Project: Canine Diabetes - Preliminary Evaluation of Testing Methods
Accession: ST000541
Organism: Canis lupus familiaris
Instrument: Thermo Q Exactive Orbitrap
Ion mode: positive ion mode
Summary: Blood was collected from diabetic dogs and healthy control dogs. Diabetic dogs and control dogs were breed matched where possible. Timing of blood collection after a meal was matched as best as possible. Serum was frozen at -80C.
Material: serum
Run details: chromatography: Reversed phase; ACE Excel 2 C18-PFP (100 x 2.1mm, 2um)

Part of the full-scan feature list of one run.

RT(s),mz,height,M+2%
75,189.123,3.9e6,-
76,189.087,2.5e6,1
77,115.050,2.2e6,-
77,102.055,2.2e6,-
78,180.069,4.5e6,4
78,116.071,2.7e6,-
83,166.053,2.6e6,-
83,83.060,1.4e6,-
83,104.053,4.1e6,6
83,148.043,2.3e6,-
83,150.058,1.1e8,5
83,133.032,1.1e7,4
83,141.958,5.7e6,-
83,267.058,2.5e6,1
84,171.534,1.5e6,-
84,245.076,3.7e6,1
86,134.081,1.1e7,1
91,130.097,3.0e6,-
92,274.103,8.7e7,2
92,142.061,2.2e7,-
92,547.199,4.8e6,5
92,296.084,1.5e6,-
92,83.060,1.4e6,-
92,124.050,1.4e6,-
93,141.066,1.0e7,-
93,244.092,2.7e6,2
93,123.055,2.9e6,-
93,112.050,1.8e6,-
93,158.117,2.0e6,-
94,146.092,1.4e6,-
95,167.092,1.6e6,-
97,143.118,2.7e6,-
102,150.058,1.5e6,4
104,231.083,2.1e6,1
105,148.097,6.0e6,1
106,152.032,2.7e6,-
106,130.050,4.3e7,1
106,169.035,6.2e6,1
106,134.534,2.5e6,-
107,132.065,8.7e6,1
107,204.097,4.0e6,-
107,142.097,1.4e6,-
111,114.055,1.6e6,-
111,168.065,1.4e6,-
115,139.050,3.2e6,-
117,137.046,2.1e7,-
117,155.081,1.2e7,-
117,128.070,1.6e6,-
117,182.103,1.6e6,-
117,295.066,1.3e6,-
118,159.027,3.0e6,-
124,87.044,2.1e6,-
125,142.061,1.4e7,-
125,258.108,1.2e7,2
125,515.209,2.3e6,5
126,88.023,2.6e6,-
129,112.050,5.6e6,-
129,228.097,1.8e6,1
129,116.071,5.7e6,-
129,160.096,2.2e6,-
129,250.079,1.4e6,-
131,133.099,1.4e6,-
131,132.102,4.0e8,-
131,86.096,2.9e7,-
131,154.083,4.2e6,-
131,134.105,1.4e6,-
133,130.050,5.3e6,-
133,220.100,8.1e6,5
135,101.023,2.8e6,1
136,128.045,7.6e6,-
136,244.092,3.4e6,1
137,189.007,1.3e6,-
138,110.528,1.9e6,3
138,133.033,1.3e6,-
138,122.036,2.7e6,-
143,159.969,3.2e6,-
144,153.040,4.0e6,-
147,142.164,2.1e7,-
147,79.018,3.4e6,-
147,141.158,2.4e6,-
148,86.096,4.3e7,-
148,132.102,7.1e8,-
148,133.099,2.5e6,-
148,91.113,1.5e6,-
148,154.083,9.3e6,-
149,138.122,2.6e7,-
149,134.105,2.4e6,-
150,166.072,2.2e6,-
165,160.133,5.9e6,-
169,258.108,2.9e6,2
170,139.050,3.4e6,-
171,162.058,3.3e6,-
199,140.068,1.5e6,-
200,183.084,9.9e6,-
200,188.101,7.9e6,-
201,165.054,8.9e6,-
201,136.076,5.6e6,-
201,204.063,4.6e6,1
201,182.081,9.9e7,-
221,214.107,2.2e6,1
222,147.047,2.6e6,-
222,164.074,1.8e6,5
267,204.123,1.5e7,-
296,102.970,2.9e6,-
297,100.076,3.6e6,-
298,122.057,1.8e6,-
304,148.976,1.4e6,-
306,84.960,1.7e6,-
313,120.981,1.4e6,-
317,143.997,2.3e6,-
337,88.023,2.7e6,-
338,268.103,1.4e7,1
338,140.068,1.3e6,-
349,229.154,3.7e6,1
353,182.985,2.9e6,-
353,395.410,2.7e6,3
353,198.209,3.2e7,-
353,132.475,1.7e7,-
357,202.180,2.4e6,1
358,174.123,1.9e6,-
365,291.069,2.3e6,1
365,137.046,2.3e7,-
365,269.087,1.2e7,1
366,99.531,7.5e6,-
366,234.115,7.1e6,4
366,130.050,3.2e6,-
372,140.068,1.4e6,-
373,284.098,5.0e6,3
373,152.056,1.8e6,-
374,306.080,3.2e6,-
374,172.106,3.2e7,-
374,126.101,3.5e6,-
374,103.054,1.9e6,-
374,171.102,1.3e6,-
374,166.086,5.3e8,1
374,120.081,7.5e7,-
374,188.068,3.6e6,-
374,149.059,3.5e6,-
374,131.049,2.5e6,-
374,83.060,6.1e6,-
375,125.986,4.3e6,-
381,140.045,1.1e7,-
381,256.092,1.5e6,-
383,212.091,4.0e6,1
386,157.083,1.4e6,-
389,209.092,2.0e7,1
389,192.065,1.9e6,-
397,194.117,1.3e6,-
398,219.711,1.4e6,-
398,217.104,5.8e6,1
398,195.122,4.9e6,1
398,240.180,1.5e6,-
400,218.138,5.3e6,1
403,146.117,7.0e6,-
405,81.520,4.9e6,-
405,98.512,4.8e6,-
409,135.101,1.6e6,-
410,81.520,4.7e6,-
410,189.102,5.4e6,1
411,160.075,1.7e7,1
411,177.102,1.7e7,1
414,81.520,5.2e6,-
415,81.520,5.1e6,-
417,130.065,7.3e6,-
417,189.102,2.8e6,1
420,81.520,5.8e6,-
421,81.520,5.5e6,-
423,81.520,5.5e6,-
424,114.091,7.2e6,-
424,210.076,1.7e6,-
426,81.520,5.6e6,-
427,81.520,6.2e6,-
428,161.063,1.8e6,5
428,178.089,1.6e6,4
430,255.133,1.9e6,1
431,236.094,1.7e6,4
433,81.520,6.7e6,-
435,81.520,6.4e6,-
436,91.027,1.5e6,-
437,158.117,2.1e6,-
439,144.138,2.3e6,-
440,150.127,2.2e6,-
440,261.144,1.7e6,2
442,302.195,1.8e6,3
445,240.032,1.4e6,4
446,202.086,2.6e7,1
451,229.118,2.2e6,2
451,197.128,1.6e6,-
451,149.117,1.7e6,-
454,174.055,7.7e6,1
454,171.099,2.4e6,-
455,81.520,7.3e6,-
456,229.118,4.9e6,1
456,140.068,1.8e6,-
457,230.097,1.4e6,-
458,208.115,9.4e7,1
458,191.089,2.2e7,-
458,412.205,1.8e6,-
458,205.097,6.3e8,1
458,188.070,1.7e8,1
